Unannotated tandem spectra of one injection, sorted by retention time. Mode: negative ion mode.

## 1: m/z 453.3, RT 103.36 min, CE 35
> 30 %: m/z 407.3
≤ 10 %: m/z 435.1

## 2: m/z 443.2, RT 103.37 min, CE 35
> 30 %: m/z 407.3, 387.4, 425.4, 424.6
10–30 %: m/z 353.4, 277.2, 381.3, 382.9, 215.0, 371.4, 399.4, 385.5, 355.1, 259.3, 367.2, 389.3, 337.2, 149.0, 396.6, 383.5
≤ 10 %: m/z 253.3, 365.6, 414.1, 315.3, 406.1, 384.4, 222.1, 208.1

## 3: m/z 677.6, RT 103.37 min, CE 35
> 30 %: m/z 659.6, 615.6
10–30 %: m/z 633.4, 634.5, 513.6, 623.5, 658.1, 369.5
≤ 10 %: m/z 613.2, 579.3, 641.2, 619.9, 341.4, 537.9, 613.9, 335.3, 649.7, 479.4, 269.2, 467.6, 593.3, 617.0, 535.5, 453.0, 290.0, 449.5, 614.6, 639.5

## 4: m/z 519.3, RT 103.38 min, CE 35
> 30 %: m/z 501.4, 475.4, 502.5, 503.5
10–30 %: m/z 465.4, 265.0, 463.5, 504.4
≤ 10 %: m/z 476.5, 266.2, 473.2

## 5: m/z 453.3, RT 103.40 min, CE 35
> 30 %: m/z 407.4
≤ 10 %: m/z 435.3

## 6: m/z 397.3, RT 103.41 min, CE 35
> 30 %: m/z 335.5, 343.4, 325.3, 379.5
10–30 %: m/z 353.3, 378.7
≤ 10 %: m/z 260.7, 299.3, 351.7, 195.1, 267.4, 361.4, 337.2, 323.0, 327.4, 227.2, 349.4, 317.3, 312.3, 339.5, 293.2, 311.7, 397.5, 355.1, 359.2, 177.1, 229.0, 255.1

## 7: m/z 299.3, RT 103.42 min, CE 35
> 30 %: m/z 253.3, 281.3
10–30 %: m/z 255.3
≤ 10 %: m/z 237.3, 254.3, 280.3, 263.3, 283.1, 227.1, 239.1

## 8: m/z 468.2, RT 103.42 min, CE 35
> 30 %: m/z 452.4, 451.4, 426.2, 455.3
10–30 %: m/z 453.4, 423.7, 411.5, 395.9, 407.3
≤ 10 %: m/z 215.2, 427.4, 405.4, 354.5, 369.2, 410.2, 432.0, 356.4, 389.4, 353.3, 381.5, 361.4, 435.5, 456.3, 428.4, 367.7, 222.8, 408.6, 413.5

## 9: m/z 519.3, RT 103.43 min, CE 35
> 30 %: m/z 501.4, 475.4, 503.5, 502.5
10–30 %: m/z 504.3, 465.4, 265.1, 463.4
≤ 10 %: m/z 476.4

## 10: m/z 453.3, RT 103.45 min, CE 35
> 30 %: m/z 407.4
≤ 10 %: m/z 435.3

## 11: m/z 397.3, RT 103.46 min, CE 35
> 30 %: m/z 325.3, 343.4, 379.4, 335.4
10–30 %: m/z 353.4, 339.4, 351.4
≤ 10 %: m/z 283.4, 367.5, 327.3, 323.4, 312.2, 329.1, 293.4, 354.1, 358.8, 253.3, 317.2, 195.1

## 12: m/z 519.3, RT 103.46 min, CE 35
> 30 %: m/z 501.4, 503.5, 475.4, 502.4
10–30 %: m/z 465.5, 504.4, 265.1, 476.5
≤ 10 %: m/z 463.4, 477.6

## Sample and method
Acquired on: LTQ-FT (Thermo Fisher Scientific)
Sample: a blank or control run
Title: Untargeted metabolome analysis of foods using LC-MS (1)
